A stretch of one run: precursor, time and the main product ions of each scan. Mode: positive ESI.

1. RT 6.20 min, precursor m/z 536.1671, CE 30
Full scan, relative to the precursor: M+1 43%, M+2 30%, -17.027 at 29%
m/z 114.074 intensité 1541
m/z 149.045 intensité 2058
m/z 167.056 intensité 2737
m/z 190.072 intensité 1289
m/z 239.096 intensité 959
m/z 281.052 intensité 2024
m/z 283.170 intensité 1010
m/z 299.063 intensité 10000
m/z 300.063 intensité 1732
m/z 322.079 intensité 1147
m/z 344.978 intensité 2046
m/z 359.030 intensité 1365
m/z 367.994 intensité 999
m/z 415.038 intensité 1754

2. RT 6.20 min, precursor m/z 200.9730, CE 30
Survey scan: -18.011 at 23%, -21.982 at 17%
m/z 66.899 intensité 6252
m/z 81.070 intensité 10000
m/z 84.930 intensité 5878
m/z 145.102 intensité 6165
m/z 159.117 intensité 8909

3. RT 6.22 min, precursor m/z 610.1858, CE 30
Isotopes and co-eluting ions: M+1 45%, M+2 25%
m/z 73.047 intensité 7090
m/z 91.058 intensité 3418
m/z 114.074 intensité 2192
m/z 149.045 intensité 2854
m/z 167.056 intensité 2120
m/z 221.085 intensité 2830
m/z 239.096 intensité 4568
m/z 285.011 intensité 7471
m/z 286.011 intensité 3098
m/z 299.064 intensité 4243
m/z 355.071 intensité 10000
m/z 356.073 intensité 3855
m/z 357.068 intensité 2070
m/z 418.996 intensité 1995

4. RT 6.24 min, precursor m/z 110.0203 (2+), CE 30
m/z 69.070 intensité 1052
m/z 77.501 intensité 613
m/z 77.999 intensité 4192
m/z 86.506 intensité 1344
m/z 87.004 intensité 10000
m/z 88.004 intensité 1844
m/z 89.507 intensité 4822
m/z 98.014 intensité 661
m/z 98.512 intensité 5967
m/z 99.512 intensité 1772
m/z 110.020 intensité 4019
m/z 113.964 intensité 2749
m/z 131.975 intensité 1117
m/z 154.991 intensité 618

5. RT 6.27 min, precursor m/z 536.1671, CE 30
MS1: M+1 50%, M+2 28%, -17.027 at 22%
m/z 91.058 intensité 1047
m/z 114.074 intensité 1410
m/z 149.045 intensité 1929
m/z 167.056 intensité 2675
m/z 190.072 intensité 1166
m/z 239.096 intensité 982
m/z 281.052 intensité 1877
m/z 299.063 intensité 10000
m/z 300.063 intensité 1874
m/z 322.079 intensité 1186
m/z 344.978 intensité 1903
m/z 359.029 intensité 1307
m/z 367.993 intensité 1228
m/z 415.038 intensité 1532

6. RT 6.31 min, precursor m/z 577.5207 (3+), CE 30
m/z 151.148 intensité 425
m/z 165.164 intensité 380
m/z 239.238 intensité 1493
m/z 247.244 intensité 1213
m/z 265.254 intensité 1661
m/z 355.071 intensité 367
m/z 361.031 intensité 348
m/z 534.158 intensité 3162
m/z 535.158 intensité 1093
m/z 546.156 intensité 1083
m/z 547.156 intensité 334
m/z 549.183 intensité 5405
m/z 550.186 intensité 1737
m/z 577.519 intensité 10000

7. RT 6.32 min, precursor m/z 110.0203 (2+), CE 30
m/z 77.501 intensité 623
m/z 77.999 intensité 4316
m/z 86.506 intensité 1039
m/z 87.004 intensité 10000
m/z 87.506 intensité 567
m/z 88.004 intensité 891
m/z 89.507 intensité 5098
m/z 98.014 intensité 637
m/z 98.512 intensité 5903
m/z 99.512 intensité 1486
m/z 110.020 intensité 4233
m/z 113.964 intensité 2722
m/z 131.975 intensité 1109
m/z 154.991 intensité 577

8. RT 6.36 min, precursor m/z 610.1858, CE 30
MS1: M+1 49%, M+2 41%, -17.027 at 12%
m/z 73.047 intensité 2310
m/z 91.058 intensité 3445
m/z 114.074 intensité 4031
m/z 149.045 intensité 1577
m/z 167.056 intensité 1909
m/z 221.085 intensité 2800
m/z 239.096 intensité 4617
m/z 281.052 intensité 1115
m/z 285.011 intensité 7188
m/z 299.063 intensité 4490
m/z 355.071 intensité 10000
m/z 356.072 intensité 1923
m/z 418.997 intensité 2457
m/z 497.274 intensité 1279

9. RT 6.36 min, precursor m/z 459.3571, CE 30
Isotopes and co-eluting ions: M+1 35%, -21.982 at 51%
m/z 51.041 intensité 428
m/z 208.215 intensité 65
m/z 252.161 intensité 77
m/z 295.135 intensité 85
m/z 436.348 intensité 75
m/z 459.357 intensité 10000

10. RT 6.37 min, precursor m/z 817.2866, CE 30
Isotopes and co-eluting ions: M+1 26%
m/z 86.097 intensité 487
m/z 91.054 intensité 4692
m/z 92.058 intensité 443
m/z 184.074 intensité 8032
m/z 185.078 intensité 1042
m/z 291.066 intensité 1731
m/z 292.069 intensité 616
m/z 308.069 intensité 468
m/z 309.077 intensité 10000
m/z 310.080 intensité 2861
m/z 321.077 intensité 972
m/z 322.079 intensité 369
m/z 399.124 intensité 1048
m/z 400.126 intensité 456

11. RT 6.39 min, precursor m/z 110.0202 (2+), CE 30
m/z 77.999 intensité 4614
m/z 86.506 intensité 776
m/z 87.004 intensité 10000
m/z 87.506 intensité 525
m/z 88.004 intensité 731
m/z 89.507 intensité 5186
m/z 98.014 intensité 492
m/z 98.512 intensité 6211
m/z 99.014 intensité 517
m/z 99.513 intensité 881
m/z 110.020 intensité 4172
m/z 113.964 intensité 2693
m/z 131.975 intensité 1194
m/z 154.991 intensité 726

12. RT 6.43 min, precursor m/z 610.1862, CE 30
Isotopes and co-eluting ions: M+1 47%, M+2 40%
m/z 73.047 intensité 2466
m/z 91.058 intensité 3396
m/z 114.074 intensité 3914
m/z 149.045 intensité 1401
m/z 167.056 intensité 1903
m/z 221.085 intensité 2659
m/z 239.096 intensité 4460
m/z 285.011 intensité 7510
m/z 299.063 intensité 4497
m/z 344.978 intensité 1180
m/z 355.071 intensité 10000
m/z 356.072 intensité 2124
m/z 418.997 intensité 2462
m/z 497.274 intensité 1445

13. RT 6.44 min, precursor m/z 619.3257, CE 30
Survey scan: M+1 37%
m/z 68.927 intensité 94
m/z 81.933 intensité 82
m/z 89.060 intensité 99
m/z 334.243 intensité 134
m/z 345.240 intensité 115
m/z 601.313 intensité 280
m/z 619.325 intensité 10000

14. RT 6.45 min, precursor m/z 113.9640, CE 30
m/z 42.034 intensité 3726
m/z 44.050 intensité 10000
m/z 55.018 intensité 2522
m/z 68.050 intensité 4138
m/z 70.065 intensité 2818
m/z 72.937 intensité 3841
m/z 90.001 intensité 5234
m/z 96.009 intensité 3104
m/z 113.964 intensité 4458

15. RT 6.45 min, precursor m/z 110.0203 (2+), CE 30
m/z 77.999 intensité 4607
m/z 86.506 intensité 652
m/z 87.004 intensité 10000
m/z 88.004 intensité 511
m/z 89.507 intensité 7031
m/z 90.008 intensité 583
m/z 98.014 intensité 518
m/z 98.512 intensité 8193
m/z 99.014 intensité 604
m/z 99.512 intensité 756
m/z 110.020 intensité 8091
m/z 113.964 intensité 3057
m/z 131.975 intensité 1423
m/z 154.991 intensité 1272

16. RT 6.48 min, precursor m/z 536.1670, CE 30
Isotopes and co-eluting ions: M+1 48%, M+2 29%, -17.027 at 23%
m/z 91.058 intensité 985
m/z 114.074 intensité 1278
m/z 149.045 intensité 2004
m/z 167.056 intensité 2737
m/z 190.072 intensité 1227
m/z 281.052 intensité 2148
m/z 282.280 intensité 937
m/z 299.063 intensité 10000
m/z 300.063 intensité 1793
m/z 322.079 intensité 1021
m/z 344.978 intensité 2063
m/z 359.029 intensité 1320
m/z 367.993 intensité 1219
m/z 415.038 intensité 1745

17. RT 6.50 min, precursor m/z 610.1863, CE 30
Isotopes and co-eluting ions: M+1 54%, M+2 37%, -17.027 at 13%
m/z 73.047 intensité 2842
m/z 91.058 intensité 3464
m/z 114.074 intensité 3215
m/z 149.045 intensité 1361
m/z 167.056 intensité 1937
m/z 221.085 intensité 2444
m/z 239.096 intensité 4602
m/z 281.052 intensité 1049
m/z 285.011 intensité 7119
m/z 299.063 intensité 4619
m/z 355.071 intensité 10000
m/z 356.072 intensité 1874
m/z 418.996 intensité 2327
m/z 497.274 intensité 1462

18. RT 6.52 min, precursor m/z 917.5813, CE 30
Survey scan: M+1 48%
m/z 503.246 intensité 3579
m/z 521.256 intensité 2336
m/z 547.236 intensité 1976
m/z 551.264 intensité 1691
m/z 552.274 intensité 3669
m/z 565.246 intensité 6772
m/z 566.252 intensité 1823
m/z 579.262 intensité 10000
m/z 580.263 intensité 3486
m/z 606.249 intensité 2969
m/z 607.256 intensité 6255
m/z 610.274 intensité 1650
m/z 636.472 intensité 2018
m/z 639.282 intensité 5283

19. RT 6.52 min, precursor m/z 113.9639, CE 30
m/z 42.034 intensité 3186
m/z 44.050 intensité 10000
m/z 68.050 intensité 4734
m/z 72.081 intensité 2870
m/z 72.937 intensité 5541
m/z 90.001 intensité 6191
m/z 99.006 intensité 2761
m/z 113.964 intensité 5031

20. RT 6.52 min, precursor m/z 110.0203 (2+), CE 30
m/z 77.999 intensité 4819
m/z 86.506 intensité 566
m/z 87.004 intensité 10000
m/z 87.506 intensité 481
m/z 89.507 intensité 6328
m/z 90.008 intensité 445
m/z 98.014 intensité 489
m/z 98.512 intensité 6694
m/z 99.014 intensité 472
m/z 99.512 intensité 464
m/z 110.020 intensité 6265
m/z 113.964 intensité 2913
m/z 131.975 intensité 1296
m/z 154.991 intensité 934

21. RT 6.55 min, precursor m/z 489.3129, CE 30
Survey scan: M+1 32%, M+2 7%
m/z 89.060 intensité 117
m/z 285.124 intensité 10000
m/z 286.127 intensité 1140
m/z 489.312 intensité 4626

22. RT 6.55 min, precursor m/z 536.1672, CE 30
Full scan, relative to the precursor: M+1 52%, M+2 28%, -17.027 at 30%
m/z 91.058 intensité 1030
m/z 114.074 intensité 1144
m/z 149.045 intensité 2179
m/z 167.056 intensité 3109
m/z 190.072 intensité 1212
m/z 281.052 intensité 1923
m/z 282.281 intensité 990
m/z 299.063 intensité 10000
m/z 300.064 intensité 1620
m/z 322.079 intensité 1003
m/z 344.978 intensité 2096
m/z 359.030 intensité 1563
m/z 367.994 intensité 967
m/z 415.038 intensité 1599

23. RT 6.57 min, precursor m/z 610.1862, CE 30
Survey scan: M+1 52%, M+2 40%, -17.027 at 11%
m/z 73.047 intensité 3186
m/z 91.058 intensité 3865
m/z 114.074 intensité 3628
m/z 149.046 intensité 1644
m/z 167.056 intensité 1807
m/z 221.085 intensité 2499
m/z 239.096 intensité 4736
m/z 285.011 intensité 7598
m/z 299.063 intensité 4595
m/z 344.978 intensité 1205
m/z 355.071 intensité 10000
m/z 356.072 intensité 2098
m/z 418.997 intensité 2222
m/z 497.274 intensité 1682

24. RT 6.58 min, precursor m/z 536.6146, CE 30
m/z 73.047 intensité 455
m/z 91.057 intensité 370
m/z 149.046 intensité 920
m/z 167.056 intensité 765
m/z 223.065 intensité 271
m/z 239.095 intensité 242
m/z 281.051 intensité 665
m/z 282.280 intensité 878
m/z 299.063 intensité 2917
m/z 300.063 intensité 619
m/z 344.977 intensité 828
m/z 359.031 intensité 459
m/z 415.039 intensité 505
m/z 536.614 intensité 10000

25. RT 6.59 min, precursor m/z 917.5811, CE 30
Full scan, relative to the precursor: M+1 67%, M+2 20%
m/z 503.246 intensité 3503
m/z 521.255 intensité 1909
m/z 547.235 intensité 2106
m/z 550.253 intensité 1313
m/z 551.264 intensité 1537
m/z 552.275 intensité 3540
m/z 565.246 intensité 6592
m/z 579.261 intensité 10000
m/z 580.266 intensité 3042
m/z 606.248 intensité 2295
m/z 607.256 intensité 5835
m/z 608.262 intensité 1370
m/z 636.470 intensité 1566
m/z 639.282 intensité 4341

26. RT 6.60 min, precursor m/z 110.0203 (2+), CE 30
m/z 77.999 intensité 4700
m/z 86.506 intensité 422
m/z 87.004 intensité 10000
m/z 87.505 intensité 485
m/z 89.507 intensité 5479
m/z 90.008 intensité 405
m/z 98.014 intensité 415
m/z 98.512 intensité 6685
m/z 99.014 intensité 439
m/z 99.512 intensité 450
m/z 110.020 intensité 4946
m/z 113.964 intensité 2991
m/z 131.975 intensité 1262
m/z 154.991 intensité 812

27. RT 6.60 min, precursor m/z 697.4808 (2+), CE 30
m/z 147.118 intensité 630
m/z 149.134 intensité 832
m/z 155.011 intensité 941
m/z 161.133 intensité 679
m/z 245.228 intensité 754
m/z 263.238 intensité 1139
m/z 337.275 intensité 1929
m/z 525.467 intensité 954
m/z 543.479 intensité 998
m/z 577.521 intensité 3145
m/z 578.523 intensité 845
m/z 598.492 intensité 637
m/z 599.504 intensité 10000
m/z 600.509 intensité 2695

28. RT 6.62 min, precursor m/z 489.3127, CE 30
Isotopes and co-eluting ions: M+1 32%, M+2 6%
m/z 285.124 intensité 10000
m/z 286.127 intensité 1168
m/z 489.312 intensité 4084

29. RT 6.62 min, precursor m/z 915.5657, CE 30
m/z 317.210 intensité 3735
m/z 549.251 intensité 10000
m/z 550.255 intensité 2064
m/z 577.246 intensité 8022
m/z 578.248 intensité 1859
m/z 593.280 intensité 763
m/z 608.265 intensité 4194
m/z 609.272 intensité 8442
m/z 610.276 intensité 1920
m/z 635.466 intensité 6245
m/z 636.261 intensité 1647
m/z 636.466 intensité 1766
m/z 637.267 intensité 6416
m/z 638.271 intensité 1510

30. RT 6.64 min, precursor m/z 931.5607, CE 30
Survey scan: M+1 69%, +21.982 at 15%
m/z 517.226 intensité 1207
m/z 565.246 intensité 10000
m/z 566.252 intensité 7446
m/z 567.254 intensité 959
m/z 575.231 intensité 1128
m/z 579.224 intensité 1388
m/z 593.241 intensité 3247
m/z 594.248 intensité 1287
m/z 621.236 intensité 1976
m/z 622.245 intensité 1263
m/z 625.270 intensité 1074
m/z 635.252 intensité 2089
m/z 653.261 intensité 6763
m/z 654.265 intensité 2028

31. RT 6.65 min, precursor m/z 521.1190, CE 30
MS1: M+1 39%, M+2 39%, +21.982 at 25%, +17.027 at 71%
m/z 73.047 intensité 856
m/z 91.058 intensité 1224
m/z 149.046 intensité 1306
m/z 167.056 intensité 1522
m/z 184.074 intensité 826
m/z 223.064 intensité 6704
m/z 224.066 intensité 1089
m/z 225.044 intensité 5835
m/z 281.052 intensité 2268
m/z 299.062 intensité 10000
m/z 300.063 intensité 2532
m/z 301.061 intensité 923
m/z 322.080 intensité 829
m/z 344.979 intensité 1228

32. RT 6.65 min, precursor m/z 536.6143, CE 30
m/z 73.047 intensité 530
m/z 91.058 intensité 289
m/z 149.045 intensité 918
m/z 167.056 intensité 795
m/z 239.096 intensité 259
m/z 281.052 intensité 823
m/z 282.280 intensité 798
m/z 299.063 intensité 2913
m/z 300.063 intensité 663
m/z 344.977 intensité 894
m/z 345.978 intensité 251
m/z 359.028 intensité 380
m/z 415.039 intensité 497
m/z 536.614 intensité 10000

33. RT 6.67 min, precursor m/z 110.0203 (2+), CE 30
m/z 77.999 intensité 5601
m/z 86.506 intensité 569
m/z 87.004 intensité 10000
m/z 87.506 intensité 512
m/z 88.004 intensité 360
m/z 89.507 intensité 5830
m/z 90.009 intensité 444
m/z 98.512 intensité 6528
m/z 99.014 intensité 492
m/z 99.512 intensité 499
m/z 110.020 intensité 4475
m/z 113.964 intensité 3301
m/z 131.975 intensité 1292
m/z 154.991 intensité 712

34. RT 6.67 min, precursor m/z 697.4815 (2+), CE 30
m/z 147.118 intensité 672
m/z 149.134 intensité 1387
m/z 155.011 intensité 933
m/z 163.149 intensité 903
m/z 261.223 intensité 677
m/z 263.238 intensité 1514
m/z 265.255 intensité 938
m/z 337.276 intensité 1598
m/z 525.471 intensité 1114
m/z 543.480 intensité 1057
m/z 577.519 intensité 3726
m/z 578.526 intensité 740
m/z 599.506 intensité 10000
m/z 600.510 intensité 3005

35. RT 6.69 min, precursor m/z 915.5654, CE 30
m/z 317.210 intensité 3804
m/z 548.244 intensité 967
m/z 549.251 intensité 10000
m/z 550.252 intensité 2164
m/z 577.247 intensité 8350
m/z 578.247 intensité 2030
m/z 608.264 intensité 3740
m/z 609.272 intensité 8853
m/z 610.275 intensité 1870
m/z 635.467 intensité 7612
m/z 636.261 intensité 1714
m/z 636.468 intensité 1741
m/z 637.267 intensité 6250
m/z 638.271 intensité 1675

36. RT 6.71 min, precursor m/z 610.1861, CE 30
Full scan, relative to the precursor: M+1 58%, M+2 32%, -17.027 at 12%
m/z 73.047 intensité 3701
m/z 91.058 intensité 3789
m/z 114.074 intensité 2744
m/z 149.045 intensité 1620
m/z 167.056 intensité 1764
m/z 221.085 intensité 2795
m/z 239.096 intensité 4255
m/z 281.052 intensité 1174
m/z 285.010 intensité 7461
m/z 299.063 intensité 4729
m/z 355.071 intensité 10000
m/z 356.072 intensité 2039
m/z 418.997 intensité 2344
m/z 497.272 intensité 1731

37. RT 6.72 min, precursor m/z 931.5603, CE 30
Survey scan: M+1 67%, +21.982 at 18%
m/z 517.223 intensité 1110
m/z 561.215 intensité 1016
m/z 565.246 intensité 10000
m/z 566.252 intensité 6831
m/z 575.230 intensité 1120
m/z 579.227 intensité 1499
m/z 593.241 intensité 3391
m/z 594.247 intensité 1219
m/z 621.236 intensité 2123
m/z 622.241 intensité 1455
m/z 625.269 intensité 1221
m/z 635.252 intensité 2107
m/z 653.263 intensité 7090
m/z 654.267 intensité 2076

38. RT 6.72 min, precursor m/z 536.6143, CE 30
m/z 73.047 intensité 404
m/z 91.057 intensité 266
m/z 149.045 intensité 787
m/z 167.056 intensité 706
m/z 239.095 intensité 216
m/z 281.052 intensité 687
m/z 282.280 intensité 523
m/z 299.062 intensité 2883
m/z 300.062 intensité 654
m/z 322.079 intensité 209
m/z 344.977 intensité 717
m/z 359.032 intensité 347
m/z 415.038 intensité 336
m/z 536.614 intensité 10000

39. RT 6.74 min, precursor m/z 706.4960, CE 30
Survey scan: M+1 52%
m/z 89.060 intensité 445
m/z 164.094 intensité 471
m/z 184.074 intensité 1223
m/z 186.078 intensité 163
m/z 439.204 intensité 1913
m/z 440.209 intensité 198
m/z 495.267 intensité 10000
m/z 496.271 intensité 1633
m/z 551.330 intensité 5859
m/z 551.440 intensité 232
m/z 552.332 intensité 1151
m/z 607.394 intensité 1495
m/z 608.395 intensité 369
m/z 663.459 intensité 152

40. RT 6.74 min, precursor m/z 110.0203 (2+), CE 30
m/z 68.993 intensité 364
m/z 77.999 intensité 5889
m/z 86.506 intensité 395
m/z 87.004 intensité 10000
m/z 87.506 intensité 604
m/z 89.507 intensité 5312
m/z 90.008 intensité 440
m/z 98.512 intensité 5889
m/z 99.014 intensité 461
m/z 99.512 intensité 434
m/z 110.020 intensité 3384
m/z 113.964 intensité 3342
m/z 131.975 intensité 1223
m/z 154.991 intensité 599

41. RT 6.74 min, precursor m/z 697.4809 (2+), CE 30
m/z 147.118 intensité 534
m/z 149.133 intensité 660
m/z 161.133 intensité 533
m/z 261.223 intensité 813
m/z 263.239 intensité 983
m/z 265.253 intensité 743
m/z 337.275 intensité 1625
m/z 525.472 intensité 706
m/z 543.479 intensité 831
m/z 577.521 intensité 3994
m/z 578.523 intensité 1091
m/z 598.493 intensité 684
m/z 599.504 intensité 10000
m/z 600.509 intensité 2742

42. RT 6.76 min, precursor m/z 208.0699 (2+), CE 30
m/z 57.070 intensité 10000
m/z 83.061 intensité 1055
m/z 113.964 intensité 2002
m/z 124.088 intensité 965
m/z 140.499 intensité 2220
m/z 143.002 intensité 1648
m/z 148.087 intensité 1874
m/z 165.114 intensité 6904
m/z 166.098 intensité 2878
m/z 194.975 intensité 1832
m/z 217.991 intensité 2883
m/z 251.037 intensité 6543
m/z 252.040 intensité 932
m/z 274.054 intensité 6577

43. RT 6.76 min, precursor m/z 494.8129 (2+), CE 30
m/z 111.117 intensité 1603
m/z 327.080 intensité 2600
m/z 383.141 intensité 7329
m/z 414.332 intensité 1003
m/z 439.204 intensité 10000
m/z 503.244 intensité 2529
m/z 504.253 intensité 1460
m/z 537.253 intensité 3647
m/z 538.254 intensité 1674
m/z 547.232 intensité 1078
m/z 606.304 intensité 994
m/z 607.252 intensité 3823
m/z 608.262 intensité 1636
m/z 666.328 intensité 1899

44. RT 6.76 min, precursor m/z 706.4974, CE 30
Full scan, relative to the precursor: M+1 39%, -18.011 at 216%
m/z 81.070 intensité 256
m/z 87.045 intensité 241
m/z 89.060 intensité 440
m/z 97.101 intensité 254
m/z 115.088 intensité 279
m/z 164.094 intensité 703
m/z 184.074 intensité 2140
m/z 439.203 intensité 1530
m/z 495.268 intensité 10000
m/z 496.269 intensité 1722
m/z 551.330 intensité 5547
m/z 552.333 intensité 1160
m/z 607.395 intensité 1322
m/z 608.402 intensité 282

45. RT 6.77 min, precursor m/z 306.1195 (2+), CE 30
m/z 105.034 intensité 4592
m/z 149.024 intensité 5762
m/z 193.994 intensité 2502
m/z 205.502 intensité 3550
m/z 217.990 intensité 2209
m/z 238.965 intensité 2239
m/z 251.037 intensité 10000
m/z 274.053 intensité 8652
m/z 324.980 intensité 4365
m/z 335.095 intensité 4944
m/z 351.090 intensité 4248
m/z 381.042 intensité 5195
m/z 411.128 intensité 2578
m/z 511.180 intensité 3333

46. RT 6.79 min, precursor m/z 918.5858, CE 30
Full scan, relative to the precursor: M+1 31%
m/z 503.246 intensité 4670
m/z 504.249 intensité 2974
m/z 521.256 intensité 2817
m/z 552.273 intensité 4321
m/z 553.278 intensité 3235
m/z 565.246 intensité 7051
m/z 566.249 intensité 6201
m/z 579.262 intensité 9380
m/z 580.266 intensité 10000
m/z 581.270 intensité 2576
m/z 607.255 intensité 6968
m/z 608.260 intensité 5547
m/z 639.284 intensité 4265
m/z 640.286 intensité 4851

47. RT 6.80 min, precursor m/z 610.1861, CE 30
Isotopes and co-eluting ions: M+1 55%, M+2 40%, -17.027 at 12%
m/z 73.047 intensité 5005
m/z 91.058 intensité 3374
m/z 114.074 intensité 1643
m/z 149.045 intensité 2225
m/z 167.056 intensité 1796
m/z 221.085 intensité 3113
m/z 239.096 intensité 4316
m/z 285.010 intensité 7637
m/z 299.063 intensité 5054
m/z 355.071 intensité 10000
m/z 356.072 intensité 2168
m/z 400.985 intensité 1331
m/z 418.998 intensité 1936
m/z 497.274 intensité 1545

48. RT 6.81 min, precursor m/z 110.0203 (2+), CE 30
m/z 77.999 intensité 5552
m/z 86.007 intensité 376
m/z 86.506 intensité 395
m/z 87.004 intensité 10000
m/z 87.506 intensité 590
m/z 88.004 intensité 468
m/z 89.507 intensité 5239
m/z 98.512 intensité 5762
m/z 99.014 intensité 503
m/z 99.512 intensité 428
m/z 110.020 intensité 3633
m/z 113.964 intensité 3213
m/z 131.975 intensité 1226
m/z 154.991 intensité 637

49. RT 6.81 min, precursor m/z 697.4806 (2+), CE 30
m/z 149.133 intensité 879
m/z 155.011 intensité 727
m/z 245.228 intensité 673
m/z 261.222 intensité 807
m/z 263.238 intensité 1111
m/z 337.275 intensité 1653
m/z 525.466 intensité 823
m/z 543.480 intensité 1155
m/z 576.506 intensité 742
m/z 577.519 intensité 5454
m/z 578.527 intensité 1191
m/z 598.494 intensité 720
m/z 599.505 intensité 10000
m/z 600.507 intensité 2727

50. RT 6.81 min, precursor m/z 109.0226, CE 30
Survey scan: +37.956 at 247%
m/z 42.034 intensité 2703
m/z 68.993 intensité 293
m/z 77.001 intensité 507
m/z 77.999 intensité 5103
m/z 86.007 intensité 956
m/z 87.004 intensité 10000
m/z 89.008 intensité 189
m/z 90.009 intensité 113
m/z 96.009 intensité 264
m/z 98.014 intensité 417
m/z 99.014 intensité 173
m/z 109.023 intensité 289

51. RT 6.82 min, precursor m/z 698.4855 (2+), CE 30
m/z 149.133 intensité 1432
m/z 155.011 intensité 1580
m/z 263.238 intensité 1375
m/z 265.254 intensité 1151
m/z 282.281 intensité 1709
m/z 337.275 intensité 2467
m/z 577.521 intensité 4534
m/z 578.523 intensité 5435
m/z 599.505 intensité 8232
m/z 600.507 intensité 10000
m/z 601.516 intensité 2971
m/z 680.659 intensité 1248
m/z 891.514 intensité 1078
m/z 1007.614 intensité 1108

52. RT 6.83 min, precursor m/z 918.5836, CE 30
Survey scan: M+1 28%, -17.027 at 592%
m/z 503.245 intensité 4280
m/z 521.255 intensité 2942
m/z 547.235 intensité 2983
m/z 552.275 intensité 4675
m/z 553.278 intensité 2759
m/z 565.246 intensité 8145
m/z 566.249 intensité 5093
m/z 579.262 intensité 10000
m/z 580.266 intensité 7983
m/z 606.250 intensité 2522
m/z 607.256 intensité 7197
m/z 608.260 intensité 4089
m/z 639.282 intensité 4851
m/z 640.286 intensité 3623

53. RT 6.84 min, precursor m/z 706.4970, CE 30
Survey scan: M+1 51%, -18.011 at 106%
m/z 89.060 intensité 271
m/z 117.091 intensité 155
m/z 164.093 intensité 292
m/z 184.074 intensité 744
m/z 383.143 intensité 170
m/z 439.204 intensité 1560
m/z 440.208 intensité 188
m/z 495.267 intensité 10000
m/z 496.270 intensité 1578
m/z 551.330 intensité 5254
m/z 552.334 intensité 1124
m/z 607.391 intensité 1268
m/z 608.395 intensité 272
m/z 663.459 intensité 149

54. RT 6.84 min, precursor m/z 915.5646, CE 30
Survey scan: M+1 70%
m/z 317.210 intensité 3677
m/z 548.243 intensité 977
m/z 549.251 intensité 10000
m/z 550.254 intensité 2316
m/z 577.246 intensité 8140
m/z 578.247 intensité 2025
m/z 608.264 intensité 4150
m/z 609.272 intensité 8179
m/z 610.276 intensité 1949
m/z 635.466 intensité 6543
m/z 636.263 intensité 1757
m/z 636.467 intensité 1511
m/z 637.267 intensité 6152
m/z 638.270 intensité 1448

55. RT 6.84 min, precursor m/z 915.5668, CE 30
m/z 317.209 intensité 3845
m/z 548.243 intensité 1010
m/z 549.251 intensité 10000
m/z 550.255 intensité 2146
m/z 577.246 intensité 8359
m/z 578.250 intensité 1904
m/z 608.265 intensité 4028
m/z 609.272 intensité 8813
m/z 610.273 intensité 1847
m/z 635.466 intensité 7085
m/z 636.260 intensité 1860
m/z 636.466 intensité 1373
m/z 637.267 intensité 6890
m/z 638.270 intensité 1841

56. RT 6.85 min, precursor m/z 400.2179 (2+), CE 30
m/z 147.117 intensité 10000
m/z 175.016 intensité 2673
m/z 184.074 intensité 5625
m/z 264.270 intensité 3164
m/z 296.296 intensité 6548
m/z 352.680 intensité 1641
m/z 473.157 intensité 1976
m/z 491.166 intensité 5020
m/z 514.183 intensité 2078
m/z 547.227 intensité 7993
m/z 548.232 intensité 2435
m/z 570.244 intensité 1492
m/z 588.256 intensité 4160
m/z 589.263 intensité 1531

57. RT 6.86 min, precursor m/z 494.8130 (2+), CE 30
m/z 111.117 intensité 865
m/z 327.080 intensité 3083
m/z 383.142 intensité 8862
m/z 414.329 intensité 668
m/z 439.205 intensité 10000
m/z 440.210 intensité 785
m/z 503.246 intensité 1610
m/z 504.250 intensité 735
m/z 537.250 intensité 3083
m/z 538.256 intensité 1254
m/z 547.236 intensité 1036
m/z 607.256 intensité 3516
m/z 608.258 intensité 1096
m/z 666.326 intensité 1009

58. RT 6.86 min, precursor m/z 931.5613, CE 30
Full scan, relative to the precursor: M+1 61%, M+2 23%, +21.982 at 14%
m/z 517.224 intensité 1038
m/z 565.246 intensité 10000
m/z 566.252 intensité 7236
m/z 567.259 intensité 1028
m/z 575.230 intensité 1063
m/z 579.226 intensité 1553
m/z 593.241 intensité 3284
m/z 594.247 intensité 1326
m/z 621.236 intensité 2108
m/z 622.241 intensité 1415
m/z 625.266 intensité 1251
m/z 635.253 intensité 1991
m/z 653.262 intensité 6909
m/z 654.266 intensité 1726

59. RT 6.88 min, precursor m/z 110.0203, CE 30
m/z 42.034 intensité 2903
m/z 68.993 intensité 366
m/z 77.001 intensité 224
m/z 77.999 intensité 5903
m/z 86.007 intensité 377
m/z 87.004 intensité 10000
m/z 88.004 intensité 475
m/z 89.009 intensité 145
m/z 90.008 intensité 320
m/z 96.010 intensité 236
m/z 98.014 intensité 265
m/z 99.014 intensité 452
m/z 110.020 intensité 2664

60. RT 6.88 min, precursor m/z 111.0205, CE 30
m/z 42.034 intensité 2925
m/z 68.993 intensité 318
m/z 77.999 intensité 5410
m/z 78.999 intensité 162
m/z 87.004 intensité 10000
m/z 88.004 intensité 1234
m/z 89.002 intensité 307
m/z 90.008 intensité 634
m/z 96.010 intensité 237
m/z 97.010 intensité 248
m/z 99.014 intensité 742
m/z 100.012 intensité 114
m/z 107.020 intensité 106
m/z 111.020 intensité 728

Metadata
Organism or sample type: Chryseobacterium timonianum
Acquired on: Thermo Orbitrap Exploris 120
This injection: method: positive ion mode; treatment: psychrophilic isolate inoculated, 6.5 C for 10 days; material: sterilized milk culture; strain: isolate C5; group: psychrophile; chromatography: Reversed phase; ACQUITY UPLC HSS T3 (150 x 2.1mm,1.8um)
Study: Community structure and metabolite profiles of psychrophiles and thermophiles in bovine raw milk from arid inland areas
